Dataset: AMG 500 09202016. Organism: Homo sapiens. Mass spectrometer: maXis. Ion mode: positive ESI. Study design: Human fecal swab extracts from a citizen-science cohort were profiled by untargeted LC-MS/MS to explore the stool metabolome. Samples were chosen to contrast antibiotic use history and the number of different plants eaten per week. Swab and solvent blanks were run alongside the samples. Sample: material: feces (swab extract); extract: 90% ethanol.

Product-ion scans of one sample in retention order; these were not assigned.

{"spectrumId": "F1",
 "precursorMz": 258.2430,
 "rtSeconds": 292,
 "mz_values": [258.243, 241.239, 240.277, 240.233, 239.108, 231.251, 230.248, 212.236, 85.101],
 "intensity_values": [999, 9, 14, 163, 9, 27, 394, 30, 9]}

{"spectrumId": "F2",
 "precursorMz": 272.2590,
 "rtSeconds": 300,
 "mz_values": [272.260, 270.319, 255.240, 254.244, 253.217, 231.251, 230.992, 230.248, 230.204, 228.231, 213.242, 212.235, 210.183, 207.217, 199.096, 169.080, 153.125, 141.125, 141.055, 123.079, 122.033, 109.100, 109.077, 109.026, 95.085, 87.041, 75.070],
 "intensity_values": [999, 64, 27, 213, 23, 154, 18, 779, 25, 45, 16, 102, 26, 18, 29, 20, 21, 20, 18, 19, 24, 23, 17, 21, 30, 43, 28]}

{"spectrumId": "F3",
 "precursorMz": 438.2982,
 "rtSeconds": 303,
 "mz_values": [438.298, 436.328, 422.302, 421.293, 420.288, 397.270, 395.254, 379.210, 378.239, 377.231, 364.262, 348.188, 317.209, 285.297, 284.295, 267.289, 266.285, 198.053, 155.010, 142.027, 121.103, 116.993, 98.984, 84.081, 83.085],
 "intensity_values": [999, 11, 13, 39, 202, 25, 35, 14, 13, 20, 62, 15, 14, 30, 193, 83, 488, 36, 58, 45, 12, 11, 60, 17, 18]}

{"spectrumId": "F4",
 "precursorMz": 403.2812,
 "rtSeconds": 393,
 "mz_values": [403.280, 401.345, 401.264, 383.332, 365.313, 354.372, 334.253, 321.255, 299.242, 296.291, 281.225, 255.223, 249.253, 217.159, 196.175, 193.192, 191.148, 189.127, 177.093, 171.137, 166.019, 163.107, 161.136, 151.152, 149.128, 149.091, 137.129, 135.118, 135.074, 124.078, 123.080, 110.068, 109.064, 97.064, 95.085, 81.069],
 "intensity_values": [999, 588, 40, 65, 35, 22, 29, 28, 24, 33, 35, 24, 24, 33, 33, 26, 28, 27, 24, 44, 22, 26, 36, 29, 27, 22, 28, 22, 36, 29, 22, 69, 288, 173, 24, 27]}

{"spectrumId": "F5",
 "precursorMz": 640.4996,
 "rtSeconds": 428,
 "mz_values": [640.498, 638.396, 637.392, 624.472, 623.471, 298.282, 297.279, 177.112, 133.085, 89.059],
 "intensity_values": [133, 35, 83, 25, 87, 162, 999, 47, 69, 60]}

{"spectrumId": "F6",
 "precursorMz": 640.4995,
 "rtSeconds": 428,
 "mz_values": [640.499, 638.395, 637.391, 624.480, 623.472, 299.286, 298.283, 297.279, 177.112, 133.086, 89.060],
 "intensity_values": [115, 36, 86, 28, 108, 29, 173, 999, 51, 88, 71]}

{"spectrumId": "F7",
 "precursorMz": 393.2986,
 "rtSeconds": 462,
 "mz_values": [393.299, 391.295, 281.173, 248.065, 167.035, 150.025, 149.023, 93.069],
 "intensity_values": [999, 19, 28, 5, 28, 7, 155, 10]}

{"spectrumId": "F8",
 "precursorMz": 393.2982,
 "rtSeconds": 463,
 "mz_values": [393.298, 391.306, 281.171, 167.035, 150.026, 149.023, 121.028],
 "intensity_values": [999, 31, 18, 77, 96, 792, 22]}

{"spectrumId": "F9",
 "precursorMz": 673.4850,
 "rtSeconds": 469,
 "mz_values": [673.485, 371.365, 339.344, 338.342, 322.318, 321.316, 303.306, 149.132, 135.115, 128.106, 123.116, 121.100, 114.090, 109.101, 97.100, 95.085, 83.084, 81.069],
 "intensity_values": [485, 21, 137, 999, 21, 86, 45, 24, 26, 22, 25, 28, 23, 29, 60, 40, 41, 21]}

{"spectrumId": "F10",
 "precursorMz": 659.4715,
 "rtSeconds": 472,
 "mz_values": [659.471, 657.456],
 "intensity_values": [786, 999]}

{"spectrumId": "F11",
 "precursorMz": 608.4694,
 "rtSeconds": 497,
 "mz_values": [608.467, 327.235, 312.299, 311.295, 310.286, 283.264, 239.056, 205.129, 181.104, 180.102, 177.090, 166.093, 165.091, 163.074, 162.091, 155.059, 149.131, 145.066, 137.095, 122.073, 121.099, 117.070, 98.983, 85.100, 81.068],
 "intensity_values": [52, 20, 29, 40, 29, 38, 20, 30, 31, 520, 31, 47, 999, 112, 80, 30, 24, 62, 81, 40, 32, 186, 22, 28, 31]}

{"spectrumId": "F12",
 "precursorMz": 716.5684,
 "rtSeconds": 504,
 "mz_values": [714.508, 713.505, 700.560, 699.561, 698.557, 575.508, 538.513, 537.508, 536.504, 521.510, 520.507, 519.496, 518.493, 507.497, 506.492, 415.301, 414.300, 283.282, 282.279, 272.259, 265.272, 264.268, 253.274, 252.269, 95.085, 87.043],
 "intensity_values": [25, 41, 43, 329, 628, 33, 41, 246, 765, 30, 75, 176, 508, 21, 76, 22, 66, 31, 104, 34, 229, 999, 24, 204, 20, 23]}

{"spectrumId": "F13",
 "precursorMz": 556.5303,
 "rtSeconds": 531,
 "mz_values": [556.530, 540.535, 539.525, 538.520, 521.512, 520.508, 502.501, 294.280, 288.290, 286.276, 271.284, 270.278, 268.263, 253.271, 252.270, 240.264, 124.086, 109.101, 95.087, 83.084, 81.069],
 "intensity_values": [759, 47, 324, 999, 53, 159, 24, 22, 92, 43, 41, 307, 53, 27, 102, 25, 43, 26, 21, 36, 44]}

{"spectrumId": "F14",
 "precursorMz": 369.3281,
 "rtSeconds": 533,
 "mz_values": [369.327, 367.311, 354.304, 271.174, 270.214, 248.242, 213.138, 201.131, 200.134, 199.123, 198.116, 188.129, 187.124, 186.113, 185.107, 183.098, 179.044, 174.114, 173.102, 172.099, 171.093, 170.096, 165.164, 160.101, 149.139, 147.065, 144.082, 142.114, 118.078, 110.109, 109.101],
 "intensity_values": [999, 41, 84, 14, 18, 23, 42, 14, 76, 144, 15, 30, 630, 151, 72, 26, 19, 45, 24, 67, 35, 16, 19, 24, 21, 15, 23, 24, 16, 21, 19]}

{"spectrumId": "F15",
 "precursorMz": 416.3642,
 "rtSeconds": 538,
 "mz_values": [416.364, 205.124, 191.106, 177.091, 176.081, 152.081, 151.074, 150.068, 135.081, 123.079, 122.073, 121.100, 95.084, 81.072],
 "intensity_values": [704, 24, 156, 74, 57, 76, 999, 114, 30, 96, 76, 24, 21, 22]}

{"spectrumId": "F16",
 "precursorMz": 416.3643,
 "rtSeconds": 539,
 "mz_values": [416.364, 414.389, 409.009, 317.247, 234.161, 206.130, 205.121, 192.112, 191.181, 191.106, 178.101, 177.093, 176.082, 173.097, 165.094, 164.081, 162.074, 152.077, 151.152, 151.075, 150.068, 149.095, 148.098, 145.102, 141.072, 136.084, 135.079, 123.083, 107.046, 97.099, 95.086],
 "intensity_values": [999, 24, 12, 15, 14, 17, 47, 16, 13, 139, 17, 82, 25, 13, 17, 37, 29, 54, 12, 586, 96, 17, 12, 21, 13, 13, 40, 27, 14, 32, 14]}

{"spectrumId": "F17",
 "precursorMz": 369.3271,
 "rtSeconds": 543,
 "mz_values": [369.327, 367.336, 349.078, 312.252, 270.223, 244.213, 243.178, 227.154, 215.166, 201.147, 199.131, 197.112, 190.926, 187.123, 186.112, 185.107, 177.167, 175.139, 175.119, 174.113, 173.108, 172.101, 171.091, 169.076, 160.101, 158.083, 157.078, 151.150, 147.115, 137.144, 130.074, 129.049, 118.077, 91.057],
 "intensity_values": [999, 7, 10, 8, 9, 7, 11, 8, 13, 9, 17, 8, 9, 51, 36, 81, 9, 10, 8, 17, 304, 126, 46, 15, 8, 28, 23, 7, 9, 14, 7, 10, 23, 7]}

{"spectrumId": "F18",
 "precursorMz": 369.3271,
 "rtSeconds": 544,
 "mz_values": [369.327, 326.275, 283.176, 259.245, 242.263, 217.198, 215.170, 213.143, 201.139, 200.128, 199.123, 187.123, 186.113, 185.106, 175.087, 174.112, 173.106, 172.100, 171.092, 161.133, 160.098, 158.083, 157.076, 146.099, 144.082, 131.075, 118.077, 111.041, 87.042, 81.071],
 "intensity_values": [999, 11, 6, 6, 8, 6, 6, 16, 6, 15, 10, 13, 24, 103, 13, 30, 274, 119, 57, 7, 20, 26, 57, 6, 6, 18, 7, 7, 6, 8]}

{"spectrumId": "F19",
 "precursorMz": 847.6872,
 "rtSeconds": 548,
 "mz_values": [311.294, 284.266, 283.263, 255.232],
 "intensity_values": [143, 179, 999, 67]}

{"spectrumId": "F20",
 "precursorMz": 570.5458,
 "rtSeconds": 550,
 "mz_values": [570.547, 568.462, 568.425, 567.462, 554.540, 553.541, 552.536, 550.547, 538.403, 535.530, 534.524, 516.513, 326.300, 308.299, 302.306, 287.280, 286.273, 285.298, 284.295, 283.298, 282.279, 268.267, 267.287, 266.283, 264.259, 254.282, 177.162, 159.118, 151.148, 123.117, 119.087, 109.104, 107.046, 97.100, 83.084, 81.068],
 "intensity_values": [847, 44, 22, 21, 96, 355, 999, 27, 24, 82, 176, 62, 44, 32, 63, 22, 35, 32, 395, 31, 26, 72, 51, 224, 23, 102, 29, 39, 27, 103, 23, 36, 21, 67, 64, 104]}

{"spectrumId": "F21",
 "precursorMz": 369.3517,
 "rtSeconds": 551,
 "mz_values": [369.354, 287.277, 273.261, 259.244, 257.230, 243.214, 233.229, 219.209, 217.196, 215.180, 203.182, 201.161, 191.178, 189.162, 175.148, 161.132, 159.115, 151.150, 149.132, 147.116, 145.100, 137.134, 135.116, 133.100, 123.115, 121.098, 119.084, 109.101, 107.086, 105.070, 97.102, 95.085, 93.068, 83.084, 81.069, 79.052],
 "intensity_values": [999, 61, 50, 58, 37, 58, 50, 63, 30, 79, 68, 34, 37, 68, 110, 159, 32, 28, 101, 207, 37, 31, 240, 86, 69, 65, 69, 111, 47, 60, 64, 176, 58, 85, 79, 28]}

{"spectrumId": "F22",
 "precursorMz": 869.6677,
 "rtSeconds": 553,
 "mz_values": [869.672, 866.737, 865.712, 865.613, 696.446, 613.436, 593.272, 569.401, 537.497, 534.253, 533.236, 309.283, 293.167, 285.278, 284.266, 283.264, 175.143, 109.097],
 "intensity_values": [999, 63, 51, 19, 44, 32, 39, 35, 44, 81, 51, 73, 39, 56, 117, 115, 29, 61]}

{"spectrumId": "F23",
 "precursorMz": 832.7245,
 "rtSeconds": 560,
 "mz_values": [832.722, 830.774, 830.668, 830.589, 829.838, 829.660, 828.651, 753.421, 716.556, 668.681, 597.069, 545.376, 445.375, 424.324, 413.293, 349.259, 347.266, 321.275, 312.299, 311.297, 309.282, 285.268, 284.269, 283.263, 255.230, 231.195, 227.200, 221.222, 185.136, 175.137, 117.091, 115.976, 115.108, 92.056, 85.097, 81.030],
 "intensity_values": [999, 29, 57, 28, 26, 74, 151, 39, 31, 28, 24, 25, 33, 33, 27, 27, 24, 28, 51, 236, 292, 26, 100, 376, 46, 30, 70, 25, 39, 27, 66, 39, 52, 23, 34, 27]}

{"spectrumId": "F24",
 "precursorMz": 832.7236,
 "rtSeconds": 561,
 "mz_values": [832.723, 829.658, 828.657, 810.550, 804.583, 621.418, 617.479, 601.411, 431.348, 383.335, 330.250, 312.304, 311.294, 310.281, 309.279, 289.237, 287.274, 284.268, 283.262, 283.181, 271.228, 266.291, 256.228, 255.232, 243.186, 233.183, 227.199, 222.142, 175.129, 173.155, 156.106, 134.087, 121.103, 117.090, 116.115, 115.111],
 "intensity_values": [999, 102, 72, 24, 28, 26, 24, 41, 29, 25, 33, 25, 210, 61, 388, 25, 32, 46, 482, 25, 27, 28, 26, 127, 37, 38, 66, 28, 38, 35, 24, 28, 35, 23, 36, 75]}

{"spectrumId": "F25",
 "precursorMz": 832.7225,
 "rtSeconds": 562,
 "mz_values": [832.722, 831.014, 830.716, 830.649, 830.602, 830.562, 829.651, 828.649, 766.607, 668.647, 654.572, 561.396, 507.342, 409.395, 399.339, 388.228, 351.279, 312.296, 311.293, 310.287, 309.277, 284.264, 283.263, 255.230, 232.086, 227.202, 223.229, 214.157, 201.159, 197.138, 193.933, 169.156, 152.102, 115.109, 99.084, 97.100],
 "intensity_values": [999, 46, 56, 77, 46, 44, 151, 118, 35, 79, 58, 46, 45, 45, 38, 46, 35, 100, 352, 49, 547, 309, 676, 32, 42, 88, 44, 40, 40, 54, 41, 35, 49, 41, 42, 40]}

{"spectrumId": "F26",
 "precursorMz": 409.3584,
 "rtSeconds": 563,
 "mz_values": [409.359, 407.344, 407.180, 327.282, 325.266, 324.271, 313.290, 255.191, 243.204, 234.131, 229.194, 199.134, 187.124, 186.115, 185.108, 173.109, 172.099, 171.093, 160.103, 158.090, 157.081, 147.119, 146.096, 133.103, 131.071, 123.117, 111.114, 107.088, 98.986, 95.082],
 "intensity_values": [999, 42, 22, 20, 20, 11, 24, 30, 41, 38, 26, 40, 89, 117, 364, 94, 69, 66, 25, 41, 34, 39, 30, 29, 27, 44, 35, 39, 50, 37]}

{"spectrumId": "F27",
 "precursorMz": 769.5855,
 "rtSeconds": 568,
 "mz_values": [769.584, 767.618, 767.387, 766.836, 766.628, 766.506, 765.626, 758.813, 749.592, 746.322, 732.471, 705.495, 694.325, 653.473, 651.604, 642.575, 543.493, 532.484, 520.422, 415.302, 353.161, 341.312, 312.298, 311.292, 283.266, 228.206, 227.171, 221.127, 218.206, 214.987, 199.163, 197.004, 181.976, 166.077, 164.982, 151.079],
 "intensity_values": [999, 39, 12, 9, 165, 17, 69, 11, 9, 10, 9, 16, 10, 11, 11, 14, 13, 9, 13, 13, 10, 13, 12, 23, 12, 27, 9, 13, 20, 18, 11, 15, 10, 14, 11, 20]}

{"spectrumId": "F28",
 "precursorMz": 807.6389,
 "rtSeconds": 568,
 "mz_values": [807.636, 805.872, 805.696, 805.604, 805.554, 805.158, 804.698, 804.630, 804.541, 803.601, 803.033, 796.607, 794.815, 786.793, 777.636, 769.570, 618.695, 552.401, 535.266, 514.395, 507.264, 391.177, 312.302, 311.290, 309.278, 284.269, 283.265, 282.252, 252.260, 227.196, 156.086, 154.078, 135.113, 117.091, 99.080, 89.057],
 "intensity_values": [999, 12, 83, 19, 42, 21, 156, 11, 22, 14, 11, 12, 13, 12, 21, 12, 22, 31, 12, 14, 17, 18, 24, 33, 17, 35, 86, 15, 13, 25, 29, 14, 19, 24, 18, 18]}

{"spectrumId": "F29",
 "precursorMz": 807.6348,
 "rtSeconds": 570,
 "mz_values": [807.636, 805.698, 805.589, 805.543, 804.695, 803.679, 803.544, 791.971, 749.004, 685.524, 649.361, 647.710, 587.400, 569.608, 456.310, 430.257, 422.780, 410.318, 405.199, 374.019, 370.331, 327.288, 311.293, 309.275, 284.269, 283.267, 281.257, 276.046, 255.231, 241.147, 227.203, 199.172, 177.165],
 "intensity_values": [999, 22, 12, 7, 37, 13, 8, 7, 8, 6, 7, 8, 7, 8, 9, 7, 9, 10, 6, 7, 14, 12, 20, 13, 13, 44, 11, 9, 7, 8, 6, 12, 7]}

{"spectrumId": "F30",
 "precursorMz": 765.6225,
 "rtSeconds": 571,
 "mz_values": [765.625, 763.698, 763.591, 763.482, 762.590, 761.668, 720.510, 652.395, 481.368, 481.335, 397.391, 311.294, 309.203, 284.286, 283.283, 283.257, 243.212, 210.135, 199.168, 195.994, 163.146],
 "intensity_values": [999, 8, 8, 15, 5, 7, 5, 5, 6, 6, 10, 5, 6, 6, 6, 10, 6, 5, 8, 8, 7]}
